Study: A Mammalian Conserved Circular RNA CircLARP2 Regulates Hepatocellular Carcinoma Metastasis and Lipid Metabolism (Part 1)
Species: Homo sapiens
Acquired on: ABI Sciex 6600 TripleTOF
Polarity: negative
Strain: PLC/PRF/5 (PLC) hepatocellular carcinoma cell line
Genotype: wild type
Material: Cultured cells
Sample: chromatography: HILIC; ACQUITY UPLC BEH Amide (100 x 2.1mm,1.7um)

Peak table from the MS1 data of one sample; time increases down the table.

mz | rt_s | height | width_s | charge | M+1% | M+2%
165.892 | 57 | 2.0e3 | 12 | - | - | -
250.143 | 57 | 1.4e3 | 27 | - | - | -
125.099 | 57 | 1.1e3 | 4 | - | - | -
201.113 | 58 | 2.4e3 | 10 | - | - | -
99.925 | 58 | 4.2e3 | 72 | - | - | -
375.176 | 58 | 2.1e3 | 8 | 1 | 29 | -
378.153 | 58 | 2.1e3 | 7 | 1 | 20 | -
155.108 | 58 | 1.5e3 | 19 | - | - | -
351.132 | 58 | 1.5e3 | 6 | 1 | 26 | -
220.146 | 59 | 7.3e3 | 9 | - | - | -
445.218 | 59 | 5.5e3 | 8 | 1 | 26 | -
373.102 | 59 | 3.4e3 | 5 | 1 | 24 | 92
222.155 | 59 | 2.0e3 | 5 | - | - | -
329.154 | 59 | 1.2e3 | 5 | - | - | -
397.078 | 59 | 1.2e3 | 4 | - | - | -
207.138 | 60 | 1.1e3 | 15 | - | - | -
235.135 | 60 | 1.1e3 | 6 | - | - | -
211.055 | 60 | 1.7e3 | 5 | - | - | -
393.116 | 60 | 1.4e3 | 9 | 1 | 32 | -
395.081 | 60 | 1.0e3 | 8 | - | - | -
178.844 | 61 | 3.7e3 | 17 | 1 | 11 | -
131.060 | 62 | 1.9e3 | 9 | - | - | -
168.103 | 62 | 2.7e3 | 10 | - | - | -
183.001 | 62 | 1.0e3 | 8 | - | - | -
184.822 | 63 | 3.4e3 | 17 | - | - | -
138.020 | 63 | 2.3e3 | 42 | - | - | -
115.076 | 63 | 1.8e3 | 13 | - | - | -
230.963 | 63 | 1.2e3 | 20 | - | - | -
505.097 | 63 | 1.0e3 | 7 | - | - | -
128.660 | 64 | 1.5e3 | 5 | - | - | -
745.559 | 64 | 1.1e3 | 8 | - | - | -
233.155 | 65 | 2.3e3 | 12 | - | - | -
277.015 | 65 | 1.9e3 | 14 | - | - | -
790.555 | 65 | 1.0e3 | 19 | - | - | -
265.145 | 66 | 1.6e3 | 6 | - | - | -
232.962 | 66 | 1.1e3 | 21 | - | - | -
185.117 | 67 | 1.5e3 | 12 | 1 | 22 | -
182.824 | 67 | 6.4e3 | 18 | - | - | -
248.971 | 67 | 2.7e3 | 42 | - | - | -
185.122 | 67 | 1.7e3 | 6 | - | - | -
770.572 | 67 | 1.1e3 | 12 | - | - | -
355.050 | 68 | 8.6e3 | 22 | - | - | -
454.956 | 69 | 4.3e3 | 19 | 1 | 25 | 101
391.001 | 69 | 1.0e3 | 13 | 1 | 28 | -
140.987 | 69 | 9.9e2 | 3 | - | - | -
417.323 | 70 | 1.5e3 | 8 | - | - | -
196.014 | 71 | 1.2e3 | 10 | - | - | -
215.164 | 71 | 9.9e2 | 14 | - | - | -
183.065 | 71 | 3.8e3 | 15 | 1 | 15 | -
109.040 | 71 | 1.2e3 | 33 | - | - | -
177.092 | 72 | 1.9e3 | 11 | 1 | 16 | -
250.147 | 72 | 1.4e3 | 6 | - | - | -
716.520 | 72 | 1.2e3 | 12 | - | - | -
200.002 | 72 | 1.2e3 | 24 | - | - | -
375.027 | 73 | 5.4e3 | 8 | - | - | -
152.037 | 73 | 1.5e3 | 25 | - | - | -
185.118 | 73 | 1.1e3 | 10 | - | - | -
211.056 | 74 | 2.1e3 | 7 | - | - | -
163.043 | 74 | 9.8e2 | 9 | - | - | -
315.251 | 74 | 1.4e3 | 9 | - | - | -
271.227 | 74 | 1.3e3 | 9 | - | - | -
171.057 | 74 | 1.1e3 | 9 | - | - | -
287.139 | 74 | 1.0e3 | 10 | - | - | -
125.036 | 74 | 9.8e2 | 7 | - | - | -
265.149 | 75 | 1.7e3 | 19 | - | - | -
315.256 | 75 | 1.2e3 | 8 | - | - | -
163.076 | 76 | 2.0e3 | 9 | - | - | -
122.033 | 76 | 1.1e3 | 44 | - | - | -
183.006 | 76 | 1.0e3 | 17 | - | - | -
137.023 | 76 | 9.6e2 | 4 | - | - | -
131.060 | 76 | 2.2e3 | 15 | - | - | -
183.139 | 76 | 1.9e3 | 14 | - | - | -
187.013 | 76 | 1.7e3 | 23 | - | - | -
253.106 | 76 | 1.6e3 | 5 | - | - | -
241.070 | 76 | 1.5e3 | 7 | - | - | -
283.263 | 77 | 3.5e3 | 21 | - | - | -
742.542 | 77 | 1.3e3 | 5 | - | - | -
116.043 | 78 | 1.2e3 | 21 | - | - | -
273.055 | 78 | 1.0e3 | 12 | - | - | -
267.084 | 78 | 3.1e3 | 21 | - | - | -
211.059 | 78 | 2.4e3 | 41 | - | - | -
188.110 | 78 | 1.9e3 | 36 | - | - | -
505.092 | 78 | 1.7e3 | 23 | - | - | -
433.141 | 78 | 1.2e3 | 8 | - | - | -
214.032 | 79 | 2.6e3 | 21 | - | - | -
233.153 | 79 | 2.5e3 | 36 | - | - | -
85.066 | 79 | 1.8e3 | 16 | - | - | -
171.103 | 80 | 8.8e3 | 25 | 1 | 12 | -
128.658 | 80 | 1.9e3 | 29 | - | - | -
117.928 | 80 | 1.9e3 | 46 | - | - | -
297.073 | 80 | 1.2e3 | 10 | - | - | -
87.044 | 81 | 5.3e3 | 6 | - | - | -
220.149 | 81 | 1.9e3 | 3 | - | - | -
358.241 | 81 | 1.4e3 | 18 | 1 | 30 | -
183.102 | 81 | 1.3e3 | 16 | - | - | -
376.032 | 82 | 1.3e3 | 22 | - | - | -
172.106 | 82 | 1.1e3 | 8 | - | - | -
283.267 | 84 | 2.3e3 | 4 | - | - | -
385.251 | 84 | 1.0e3 | 27 | - | - | -
888.636 | 84 | 9.7e2 | 36 | 1 | 58 | -
263.064 | 84 | 2.7e3 | 9 | - | - | -
270.206 | 84 | 9.6e2 | 7 | - | - | -
146.044 | 86 | 9.8e2 | 8 | - | - | -
265.145 | 87 | 1.7e3 | 5 | - | - | -
220.146 | 87 | 1.7e3 | 33 | - | - | -
152.036 | 87 | 1.4e3 | 4 | - | - | -
183.003 | 87 | 1.1e3 | 19 | - | - | -
742.532 | 87 | 1.2e3 | 12 | - | - | -
790.556 | 87 | 1.2e3 | 5 | - | - | -
355.047 | 89 | 8.5e3 | 14 | - | - | -
746.514 | 89 | 1.7e3 | 45 | - | - | -
438.025 | 90 | 3.7e3 | 23 | - | - | -
117.928 | 90 | 1.5e3 | 29 | - | - | -
136.044 | 90 | 1.3e3 | 16 | - | - | -
221.081 | 90 | 1.3e3 | 12 | - | - | -
215.166 | 90 | 1.0e3 | 15 | - | - | -
146.965 | 91 | 3.0e3 | 23 | - | - | -
183.137 | 91 | 2.0e3 | 20 | - | - | -
819.588 | 91 | 1.3e3 | 9 | - | - | -
213.051 | 91 | 1.3e3 | 34 | - | - | -
248.973 | 91 | 2.7e3 | 8 | - | - | -
137.026 | 91 | 1.1e3 | 22 | - | - | -
155.061 | 92 | 1.9e3 | 72 | - | - | -
214.034 | 93 | 1.2e3 | 8 | - | - | -
250.145 | 95 | 1.6e3 | 55 | 1 | 22 | -
136.040 | 95 | 1.2e3 | 32 | - | - | -
771.575 | 95 | 1.1e3 | 11 | - | - | -
375.030 | 95 | 7.4e3 | 31 | - | - | -
265.149 | 95 | 2.0e3 | 8 | - | - | -
411.004 | 95 | 1.9e3 | 20 | 1 | 26 | -
391.004 | 95 | 1.8e3 | 26 | 1 | 23 | -
146.022 | 95 | 1.6e3 | 4 | - | - | -
790.564 | 95 | 1.5e3 | 5 | 1 | 64 | 36
187.133 | 95 | 1.4e3 | 31 | - | - | -
172.990 | 96 | 1.7e3 | 34 | - | - | -
297.084 | 97 | 3.6e3 | 10 | - | - | -
135.970 | 97 | 2.9e3 | 64 | - | - | -
172.994 | 97 | 1.5e3 | 13 | - | - | -
248.078 | 97 | 1.2e3 | 17 | - | - | -
157.086 | 98 | 2.4e3 | 18 | - | - | -
376.032 | 98 | 1.9e3 | 16 | - | - | -
435.288 | 98 | 1.7e3 | 12 | 1 | 27 | -
107.036 | 98 | 1.2e3 | 11 | - | - | -
329.231 | 98 | 1.2e3 | 39 | - | - | -
332.057 | 99 | 7.9e3 | 9 | 1 | 17 | 39
356.048 | 99 | 2.4e3 | 39 | - | - | -
183.005 | 99 | 1.3e3 | 48 | - | - | -
239.125 | 99 | 1.1e3 | 9 | - | - | -
119.975 | 99 | 1.1e3 | 60 | - | - | -
183.066 | 99 | 5.4e3 | 28 | - | - | -
356.101 | 99 | 4.4e3 | 11 | - | - | -
158.127 | 99 | 1.2e3 | 13 | - | - | -
136.891 | 99 | 1.1e3 | 12 | - | - | -
162.020 | 99 | 9.8e2 | 16 | - | - | -
134.894 | 100 | 2.5e3 | 16 | - | - | -
199.170 | 100 | 2.2e3 | 26 | 1 | 20 | -
391.000 | 100 | 1.1e3 | 9 | - | - | -
255.231 | 101 | 4.3e3 | 27 | - | - | -
138.055 | 101 | 4.1e3 | 31 | - | - | -
357.115 | 101 | 2.3e3 | 10 | - | - | -
241.073 | 101 | 1.7e3 | 20 | - | - | -
341.085 | 101 | 1.5e3 | 9 | - | - | -
433.269 | 101 | 1.2e3 | 19 | - | - | -
75.009 | 101 | 1.0e3 | 46 | - | - | -
770.564 | 102 | 2.7e3 | 9 | - | - | -
122.975 | 102 | 2.3e3 | 62 | - | - | -
146.024 | 102 | 2.0e3 | 79 | - | - | -
139.076 | 102 | 1.6e3 | 47 | - | - | -
151.061 | 102 | 1.5e3 | 6 | - | - | -
355.050 | 102 | 5.6e3 | 7 | - | - | -
89.025 | 102 | 1.6e3 | 20 | - | - | -
164.035 | 102 | 1.0e3 | 22 | - | - | -
149.024 | 103 | 3.1e3 | 40 | - | - | -
157.089 | 103 | 2.4e3 | 5 | - | - | -
152.034 | 103 | 1.4e3 | 9 | - | - | -
211.036 | 103 | 1.3e3 | 20 | - | - | -
742.539 | 103 | 2.6e3 | 10 | 1 | 44 | -
122.061 | 103 | 2.4e3 | 31 | - | - | -
265.147 | 103 | 1.9e3 | 29 | - | - | -
137.024 | 103 | 1.3e3 | 22 | - | - | -
281.248 | 103 | 1.0e3 | 23 | - | - | -
132.995 | 103 | 9.9e2 | 10 | - | - | -
283.262 | 103 | 2.8e3 | 13 | - | - | -
248.082 | 103 | 1.1e3 | 11 | - | - | -
135.045 | 104 | 6.3e3 | 97 | - | - | -
375.031 | 104 | 4.9e3 | 4 | - | - | -
355.046 | 104 | 4.0e3 | 8 | - | - | -
287.138 | 104 | 3.7e3 | 18 | - | - | -
147.031 | 104 | 2.1e3 | 28 | - | - | -
435.283 | 104 | 1.5e3 | 3 | 1 | 35 | -
846.619 | 104 | 9.6e2 | 7 | - | - | -
747.516 | 105 | 2.6e3 | 33 | - | - | -
761.578 | 105 | 1.0e3 | 27 | 1 | 54 | -
151.039 | 105 | 9.9e2 | 18 | - | - | -
239.128 | 105 | 9.6e2 | 6 | - | - | -
438.021 | 106 | 1.4e3 | 12 | - | - | -
196.009 | 106 | 1.2e3 | 30 | - | - | -
248.972 | 107 | 3.1e3 | 32 | - | - | -
283.266 | 107 | 2.5e3 | 20 | - | - | -
138.018 | 107 | 1.8e3 | 11 | - | - | -
341.082 | 107 | 1.5e3 | 4 | 1 | 17 | -
164.033 | 107 | 1.4e3 | 14 | - | - | -
220.149 | 107 | 1.2e3 | 15 | - | - | -
749.528 | 107 | 1.1e3 | 25 | - | - | -
746.512 | 108 | 3.4e3 | 23 | - | - | -
183.138 | 108 | 2.0e3 | 47 | - | - | -
435.289 | 108 | 1.2e3 | 19 | - | - | -
144.045 | 109 | 3.6e3 | 82 | - | - | -
227.201 | 109 | 9.8e2 | 45 | - | - | -
162.020 | 110 | 1.2e3 | 22 | - | - | -
341.085 | 110 | 1.3e3 | 5 | - | - | -
171.056 | 110 | 1.2e3 | 33 | - | - | -
223.026 | 110 | 9.6e2 | 13 | - | - | -
744.550 | 111 | 8.5e3 | 14 | - | - | -
717.521 | 111 | 2.3e3 | 8 | - | - | -
218.067 | 112 | 1.9e3 | 6 | - | - | -
118.029 | 112 | 1.2e3 | 42 | - | - | -
219.175 | 113 | 1.6e3 | 66 | - | - | -
883.534 | 113 | 1.4e3 | 28 | - | - | -
817.580 | 113 | 1.4e3 | 8 | - | - | -
776.564 | 113 | 1.1e3 | 9 | - | - | -
745.555 | 114 | 3.9e3 | 15 | - | - | -
233.154 | 114 | 2.1e3 | 36 | - | - | -
89.024 | 114 | 1.3e3 | 26 | - | - | -
96.962 | 115 | 1.3e3 | 7 | - | - | -
145.048 | 115 | 1.1e3 | 14 | - | - | -
159.064 | 115 | 4.3e3 | 103 | - | - | -
144.045 | 115 | 3.2e3 | 47 | - | - | -
138.056 | 115 | 2.5e3 | 12 | - | - | -
264.156 | 115 | 1.3e3 | 15 | - | - | -
132.048 | 116 | 7.6e3 | 16 | 1 | 7 | -
63.962 | 116 | 2.8e3 | 13 | - | - | -
820.592 | 116 | 1.9e3 | 6 | - | - | -
774.545 | 117 | 1.2e3 | 35 | - | - | -
196.012 | 117 | 9.6e2 | 16 | - | - | -
746.522 | 117 | 3.5e3 | 7 | 1 | 68 | -
138.021 | 117 | 1.6e3 | 13 | - | - | -
772.575 | 117 | 1.4e3 | 25 | - | - | -
886.554 | 117 | 1.3e3 | 63 | - | - | -
447.125 | 117 | 1.2e3 | 13 | - | - | -
118.030 | 117 | 1.0e3 | 16 | - | - | -
767.527 | 118 | 1.2e3 | 31 | - | - | -
756.552 | 118 | 1.0e3 | 6 | - | - | -
820.576 | 119 | 2.4e3 | 11 | - | - | -
762.513 | 119 | 1.2e3 | 16 | - | - | -
740.521 | 119 | 1.2e3 | 34 | - | - | -
842.592 | 119 | 1.2e3 | 18 | - | - | -
802.590 | 119 | 1.0e3 | 30 | - | - | -
107.050 | 120 | 9.9e2 | 25 | - | - | -
730.551 | 120 | 1.9e3 | 12 | - | - | -
846.608 | 120 | 1.3e3 | 19 | - | - | -
688.547 | 120 | 1.2e3 | 29 | - | - | -
151.058 | 120 | 1.1e3 | 9 | - | - | -
816.574 | 121 | 5.0e3 | 25 | 1 | 52 | -
885.549 | 121 | 2.9e3 | 52 | - | - | -
766.534 | 121 | 2.7e3 | 21 | - | - | -
794.543 | 121 | 2.5e3 | 28 | 1 | 43 | 41
179.035 | 121 | 1.5e3 | 20 | - | - | -
805.586 | 121 | 1.3e3 | 29 | 1 | 51 | -
196.009 | 121 | 1.0e3 | 19 | - | - | -
199.169 | 122 | 1.6e3 | 44 | 1 | 20 | -
822.575 | 122 | 1.3e3 | 20 | - | - | -
411.267 | 122 | 1.2e3 | 13 | - | - | -
776.576 | 122 | 1.4e3 | 9 | - | - | -
702.541 | 122 | 1.4e3 | 23 | - | - | -
788.531 | 122 | 1.2e3 | 6 | - | - | -
793.538 | 123 | 1.7e3 | 27 | - | - | -
203.032 | 124 | 1.7e3 | 15 | 1 | 20 | -
122.977 | 124 | 1.6e3 | 8 | - | - | -
774.557 | 124 | 1.2e3 | 7 | - | - | -
731.546 | 124 | 1.1e3 | 8 | 1 | 36 | -
852.575 | 125 | 1.0e3 | 16 | - | - | -
881.608 | 125 | 9.8e2 | 13 | - | - | -
130.065 | 125 | 4.7e3 | 58 | - | - | -
762.530 | 125 | 1.2e3 | 7 | - | - | -
77.039 | 126 | 2.4e3 | 15 | - | - | -
883.538 | 126 | 1.7e3 | 18 | - | - | -
688.493 | 126 | 1.6e3 | 13 | 1 | 52 | -
265.046 | 126 | 1.6e3 | 8 | 1 | 27 | -
715.510 | 126 | 1.1e3 | 21 | - | - | -
385.251 | 127 | 5.1e3 | 14 | 1 | 27 | -
880.608 | 127 | 1.5e3 | 12 | - | - | -
746.516 | 128 | 3.0e3 | 7 | - | - | -
730.540 | 128 | 2.0e3 | 9 | - | - | -
137.083 | 128 | 9.7e2 | 11 | - | - | -
173.118 | 128 | 4.2e3 | 19 | 1 | 13 | -
128.050 | 128 | 2.9e3 | 51 | - | - | -
718.531 | 128 | 1.4e3 | 20 | - | - | -
91.055 | 128 | 1.2e3 | 16 | - | - | -
437.304 | 128 | 1.0e3 | 7 | - | - | -
250.056 | 129 | 1.2e3 | 11 | - | - | -
423.073 | 129 | 1.2e3 | 9 | 1 | 22 | -
436.287 | 129 | 1.1e3 | 14 | - | - | -
887.562 | 129 | 1.1e3 | 55 | - | - | -
764.532 | 130 | 2.4e3 | 28 | - | - | -
761.578 | 130 | 1.6e3 | 35 | - | - | -
234.062 | 130 | 1.4e3 | 10 | - | - | -
762.526 | 130 | 1.2e3 | 3 | 1 | 48 | -
340.283 | 130 | 1.1e3 | 11 | 1 | 30 | -
450.094 | 131 | 3.0e3 | 18 | 1 | 20 | 9
228.160 | 131 | 1.8e3 | 9 | - | - | -
171.057 | 131 | 1.4e3 | 39 | - | - | -
409.271 | 132 | 3.0e3 | 11 | 1 | 23 | -
94.981 | 132 | 2.4e3 | 36 | - | - | -
87.009 | 132 | 2.4e3 | 24 | - | - | -
883.530 | 132 | 1.7e3 | 13 | 1 | 61 | -
146.967 | 132 | 1.4e3 | 6 | - | - | -
250.052 | 132 | 1.3e3 | 16 | 1 | 24 | -
255.114 | 132 | 9.8e2 | 20 | - | - | -
289.102 | 133 | 3.3e3 | 14 | 1 | 23 | -
138.019 | 133 | 1.6e3 | 48 | - | - | -
289.099 | 134 | 3.1e3 | 14 | 1 | 24 | -
415.093 | 134 | 1.7e3 | 11 | 1 | 34 | -
355.070 | 134 | 1.1e3 | 8 | - | - | -
418.066 | 134 | 4.6e3 | 11 | 1 | 18 | 8
391.050 | 134 | 1.3e3 | 14 | 1 | 35 | 50
341.085 | 134 | 1.2e3 | 32 | - | - | -
283.261 | 134 | 1.1e3 | 24 | - | - | -
687.545 | 135 | 2.7e3 | 45 | - | - | -
113.025 | 135 | 9.9e2 | 16 | - | - | -
248.971 | 136 | 2.3e3 | 52 | - | - | -
76.970 | 138 | 3.3e3 | 52 | - | - | -
225.112 | 138 | 1.5e3 | 17 | - | - | -
800.559 | 138 | 1.4e3 | 5 | 1 | 56 | -
143.070 | 138 | 1.2e3 | 37 | - | - | -
580.364 | 138 | 9.9e2 | 6 | 1 | 39 | -
874.598 | 138 | 9.8e2 | 9 | - | - | -
848.586 | 138 | 3.0e3 | 9 | 1 | 57 | 102
876.615 | 138 | 1.6e3 | 6 | 1 | 43 | 52
580.358 | 138 | 1.4e3 | 17 | 1 | 28 | -
284.221 | 138 | 1.0e3 | 8 | - | - | -
220.083 | 138 | 1.0e3 | 7 | - | - | -
824.580 | 139 | 2.0e3 | 5 | 1 | 43 | -
225.115 | 139 | 1.3e3 | 5 | - | - | -
250.145 | 139 | 1.0e3 | 11 | - | - | -
852.609 | 140 | 1.8e3 | 6 | - | - | -
890.591 | 140 | 1.5e3 | 5 | 1 | 57 | -
892.608 | 140 | 1.1e3 | 5 | 1 | 55 | 53
864.580 | 141 | 3.4e3 | 4 | 1 | 56 | -
752.553 | 141 | 3.2e3 | 9 | 1 | 40 | -
866.590 | 141 | 2.7e3 | 5 | 1 | 43 | -
754.568 | 141 | 2.5e3 | 8 | - | - | -
777.562 | 141 | 2.2e3 | 9 | - | - | -
831.493 | 141 | 1.5e3 | 6 | - | - | -
217.003 | 141 | 1.2e3 | 7 | - | - | -
859.533 | 141 | 1.0e3 | 41 | 1 | 63 | -
774.543 | 141 | 8.5e3 | 8 | 1 | 43 | -
773.532 | 141 | 5.1e3 | 6 | - | - | -
840.571 | 141 | 3.0e3 | 4 | 1 | 59 | -
826.594 | 141 | 2.9e3 | 5 | 1 | 35 | -
778.571 | 141 | 2.5e3 | 7 | 1 | 40 | -
233.154 | 141 | 1.8e3 | 23 | - | - | -
870.618 | 141 | 1.2e3 | 6 | - | - | -
833.513 | 141 | 1.0e3 | 9 | 1 | 59 | -
802.589 | 142 | 4.3e3 | 7 | 1 | 50 | -
828.604 | 142 | 1.8e3 | 7 | 1 | 51 | -
872.634 | 142 | 1.8e3 | 5 | - | - | -
798.603 | 142 | 1.8e3 | 7 | 1 | 56 | -
800.579 | 142 | 1.4e3 | 4 | - | - | -
327.229 | 142 | 1.2e3 | 8 | - | - | -
292.069 | 142 | 1.2e3 | 13 | - | - | -
768.552 | 143 | 8.5e3 | 7 | 1 | 45 | -
842.590 | 143 | 5.7e3 | 5 | 1 | 48 | -
720.497 | 143 | 4.9e3 | 6 | 1 | 51 | -
756.557 | 143 | 3.8e3 | 8 | 1 | 49 | -
760.527 | 143 | 2.5e3 | 5 | - | - | -
729.563 | 143 | 2.4e3 | 6 | - | - | -
166.050 | 143 | 2.1e3 | 6 | - | - | -
506.323 | 143 | 1.6e3 | 22 | 1 | 34 | 23
217.000 | 143 | 1.4e3 | 14 | - | - | -
755.553 | 143 | 1.2e3 | 5 | - | - | -
756.564 | 144 | 4.0e3 | 5 | - | - | -
758.567 | 144 | 3.4e3 | 5 | - | - | -
847.583 | 144 | 3.4e3 | 7 | - | - | -
830.595 | 144 | 3.2e3 | 6 | 1 | 54 | -
784.588 | 144 | 1.6e3 | 7 | - | - | -
436.282 | 144 | 1.4e3 | 23 | - | - | -
124.051 | 144 | 1.0e3 | 10 | - | - | -
788.532 | 144 | 8.5e3 | 8 | 1 | 44 | -
832.606 | 144 | 2.1e3 | 6 | - | - | -
814.563 | 144 | 1.6e3 | 6 | 1 | 45 | -
267.168 | 144 | 1.5e3 | 7 | - | - | -
807.554 | 144 | 1.3e3 | 6 | - | - | -
861.549 | 144 | 1.2e3 | 44 | - | - | -
180.034 | 144 | 1.1e3 | 18 | - | - | -
804.584 | 145 | 8.7e3 | 7 | 1 | 44 | 20
821.569 | 145 | 7.8e3 | 6 | 1 | 39 | 13
763.521 | 145 | 3.5e3 | 7 | - | - | -
699.499 | 145 | 3.3e3 | 7 | - | - | -
673.483 | 145 | 2.7e3 | 8 | - | - | -
664.417 | 145 | 1.7e3 | 6 | 1 | 44 | -
702.541 | 146 | 6.5e3 | 5 | 1 | 36 | -
776.572 | 146 | 5.8e3 | 5 | - | - | -
726.542 | 146 | 5.0e3 | 7 | 1 | 44 | -
794.546 | 146 | 4.8e3 | 7 | 1 | 44 | -
301.158 | 146 | 4.2e3 | 10 | - | - | -
698.510 | 146 | 3.6e3 | 6 | - | - | -
61.018 | 146 | 3.6e3 | 137 | - | - | -
674.507 | 146 | 2.1e3 | 4 | - | - | -
281.246 | 146 | 1.8e3 | 10 | - | - | -
